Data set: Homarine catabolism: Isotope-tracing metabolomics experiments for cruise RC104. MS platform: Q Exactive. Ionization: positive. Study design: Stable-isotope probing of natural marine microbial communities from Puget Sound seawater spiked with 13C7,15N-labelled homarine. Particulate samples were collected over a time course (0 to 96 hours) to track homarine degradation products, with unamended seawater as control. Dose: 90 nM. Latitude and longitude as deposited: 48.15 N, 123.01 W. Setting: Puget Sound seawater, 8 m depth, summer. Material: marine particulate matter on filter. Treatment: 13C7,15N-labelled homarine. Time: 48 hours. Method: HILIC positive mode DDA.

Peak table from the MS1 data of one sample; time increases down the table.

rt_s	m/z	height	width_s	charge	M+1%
912	142.0479	1.3e4	25	-	-
914	123.0489	2.9e4	38	-	-
914	242.9769	2.5e4	79	-	-
914	468.9038	1.6e4	33	-	-
914	344.9154	1.3e4	33	-	-
914	156.9840	1.1e4	9	-	-
914	470.9009	1.0e4	14	-	-
914	187.1262	8.9e3	34	-	-
915	284.0033	4.9e4	97	-	-
915	143.0394	2.3e4	31	-	-
915	225.9796	1.1e4	75	-	-
915	131.1179	1.0e4	100	-	-
916	95.0495	5.0e4	7	-	-
916	141.0064	2.6e4	71	-	-
916	159.0169	1.3e4	17	-	-
918	258.9544	2.9e4	85	-	-
918	396.3944	1.1e4	117	-	-
919	164.0534	1.4e4	23	-	-
921	299.9808	3.6e4	91	-	-
921	240.9563	1.6e4	60	-	-
921	284.9667	1.1e4	83	-	-
922	123.0317	3.1e4	36	-	-
922	260.9874	1.3e4	58	-	-
922	143.0035	1.0e4	66	-	-
922	286.9665	8.8e3	60	-	-
924	224.9789	7.9e4	84	-	-
925	364.9445	1.6e4	85	-	-
925	304.9771	1.3e4	72	-	-
926	95.0495	5.4e4	8	-	-
926	473.9633	1.9e4	50	-	-
926	226.9764	1.3e4	37	-	-
926	327.9931	1.2e4	41	-	-
928	348.9669	5.9e4	92	1	33
928	84.0118	4.0e4	52	-	-
928	159.0169	1.3e4	8	-	-
928	137.0559	8.9e3	121	-	-
929	103.0869	3.3e4	73	-	-
929	298.9469	1.8e4	57	-	-
929	123.3942	1.2e4	39	-	-
931	178.0824	8.7e3	73	-	-
934	195.0250	3.4e4	50	-	-
934	268.9924	8.8e3	23	-	-
935	203.1502	3.1e4	24	-	-
937	285.0040	1.2e4	92	-	-
937	341.9938	1.2e4	68	-	-
938	95.0495	6.6e4	17	1	9
938	127.0727	2.4e4	35	-	-
938	257.9203	1.3e4	83	-	-
939	123.0315	2.3e4	9	-	-
939	164.0531	1.2e4	9	-	-
941	282.9693	3.7e4	90	-	-
941	357.9712	1.6e4	42	-	-
941	115.0602	1.3e4	16	-	-
941	160.0227	1.2e4	57	-	-
941	166.0733	9.5e3	63	-	-
944	123.0490	3.4e4	12	-	-
944	123.0151	8.9e3	57	-	-
945	241.9428	1.5e4	77	-	-
945	158.1539	9.7e3	37	-	-
948	223.9449	1.4e4	73	-	-
948	308.0907	1.4e4	26	-	-
948	243.9777	9.4e3	47	-	-
949	450.9472	8.9e3	113	-	-
952	123.0318	2.9e4	16	-	-
952	281.9352	1.2e4	79	-	-
952	283.9700	1.0e4	71	-	-
954	204.9948	1.8e4	41	-	-
954	142.0480	1.5e4	44	-	-
954	123.0654	9.1e3	57	-	-
955	164.0534	1.3e4	11	-	-
959	123.3941	1.2e4	16	-	-
959	143.0036	9.6e3	36	-	-
959	111.5410	8.6e3	20	-	-
962	164.0805	1.0e4	7	-	-
965	195.9743	3.2e4	43	-	-
966	95.0495	6.2e4	21	-	-
968	142.0479	1.5e4	16	-	-
968	158.9860	8.9e3	13	-	-
971	142.0037	9.1e3	51	-	-
976	226.9765	9.0e3	49	-	-
978	198.0091	2.8e4	28	-	-
978	123.3942	1.1e4	27	-	-
979	186.1852	9.3e3	103	-	-
980	95.0495	6.1e4	6	-	-
980	102.5359	1.4e4	22	-	-
980	81.5211	9.4e3	127	-	-
982	123.0152	9.5e3	50	-	-
983	189.1596	5.3e4	32	-	-
986	142.0479	1.5e4	20	-	-
988	95.0495	6.5e4	6	-	-
991	159.0171	9.0e3	67	-	-
992	142.0480	1.6e4	20	-	-
992	468.9046	1.1e4	13	-	-
994	181.0476	1.9e4	163	-	-
995	198.0090	3.2e4	46	-	-
995	112.0508	1.4e4	160	-	-
995	101.1077	9.5e3	170	-	-
996	196.0930	1.1e4	21	-	-
998	167.0613	9.2e3	115	-	-
1001	95.0496	7.1e4	13	-	-
1001	116.0708	6.7e4	29	1	8
1001	115.0868	1.7e4	26	-	-
1001	101.0349	8.6e3	64	-	-
1004	114.0552	9.5e3	19	-	-
1005	168.0501	1.1e4	194	-	-
1008	95.0495	7.1e4	7	-	-
1008	156.9825	2.1e4	79	-	-
1011	99.9709	8.9e3	11	-	-
1012	122.6881	1.3e4	46	-	-
1012	123.3941	1.1e4	32	-	-
1012	115.0948	9.3e3	17	-	-
1014	123.0551	1.1e4	49	-	-
1019	95.0495	7.9e4	12	-	-
1019	167.0613	1.0e4	324	-	-
1022	313.1430	1.5e4	196	-	-
1025	156.9824	1.8e4	9	-	-
1025	223.0500	1.0e4	141	-	-
1026	229.0719	8.9e3	20	-	-
1028	142.0479	1.8e4	17	-	-
1031	201.0012	9.8e3	140	-	-
1031	184.0372	8.8e3	20	-	-
1031	145.0276	8.7e3	50	-	-
1032	95.0495	7.8e4	19	-	-
1034	158.1539	9.2e3	76	-	-
1035	115.0949	1.1e4	58	-	-
1036	84.0118	5.0e4	234	-	-
1036	279.0010	1.4e4	48	-	-
1036	184.0745	1.0e4	100	-	-
1038	215.0891	2.5e4	177	-	-
1039	170.0268	1.1e4	7	-	-
1041	281.9352	9.1e3	33	-	-
1042	91.0295	2.3e4	96	-	-
1045	198.0091	3.2e4	34	-	-
1045	142.0478	1.3e4	10	-	-
1048	236.0737	1.4e4	81	-	-
1048	498.9144	1.0e4	53	-	-
1048	269.9737	8.9e3	79	-	-
1052	95.0495	8.2e4	17	-	-
1054	150.0266	9.3e3	148	-	-
1055	254.9986	9.6e3	68	-	-
1061	142.0479	1.3e4	16	-	-
1061	439.9937	1.2e4	101	-	-
1062	198.0092	3.0e4	11	-	-
1064	135.0474	4.2e4	6	-	-
1064	138.0549	1.0e4	17	-	-
1064	129.0659	9.1e3	10	-	-
1064	158.9860	9.0e3	53	-	-
1065	398.9671	1.7e4	49	-	-
1065	127.0866	9.7e3	170	-	-
1065	543.9409	8.7e3	24	-	-
1066	167.0431	8.7e3	182	-	-
1068	279.1588	1.2e4	44	-	-
1068	390.9392	8.6e3	93	-	-
1069	116.1071	1.1e4	150	-	-
1071	105.0743	9.6e3	267	-	-
1072	186.0359	1.0e4	137	-	-
1074	346.9496	1.4e4	57	-	-
1074	91.5428	1.2e4	54	-	-
1074	353.9807	9.1e3	26	-	-
1075	123.0552	1.8e4	64	-	-
1075	180.0728	1.7e4	27	-	-
1075	229.0720	1.3e4	17	-	-
1075	123.3942	1.1e4	24	-	-
1075	161.0630	1.1e4	33	-	-
1075	213.2812	1.1e4	23	-	-
1075	317.0778	1.1e4	33	-	-
1075	272.1424	8.9e3	21	-	-
1075	123.0654	8.8e3	171	-	-
1076	198.1851	5.3e4	38	-	-
1076	112.0620	4.3e4	26	-	-
1076	334.0892	3.4e4	20	-	-
1076	198.0092	2.7e4	14	-	-
1076	159.0303	2.1e4	46	-	-
1076	77.0392	1.8e4	27	-	-
1076	160.0227	1.6e4	27	-	-
1076	142.0478	1.4e4	6	-	-
1076	273.1263	1.4e4	10	-	-
1076	172.1524	1.3e4	18	-	-
1076	186.1851	1.2e4	37	-	-
1076	142.0037	1.1e4	43	-	-
1076	142.9962	1.0e4	31	-	-
1076	214.9022	9.9e3	24	-	-
1076	524.8963	8.7e3	46	-	-
1078	127.0727	3.3e4	411	-	-
1078	236.0737	1.6e4	30	-	-
1078	158.1651	1.3e4	30	-	-
1078	359.1380	1.1e4	17	-	-
1078	73.0403	8.9e3	30	-	-
1078	86.0969	8.7e3	64	-	-
1079	96.0448	2.3e4	18	-	-
1081	301.9516	1.1e4	17	-	-
1082	126.0663	8.7e3	19	-	-
1083	383.3991	2.4e4	177	-	-
1083	156.9825	2.2e4	93	-	-
1083	308.9900	8.8e3	120	-	-
1085	170.0682	3.1e4	30	-	-
1085	319.1146	9.7e3	53	-	-
1085	153.0505	8.8e3	130	-	-
1086	98.9950	2.7e4	237	-	-
1086	212.9857	2.1e4	277	-	-
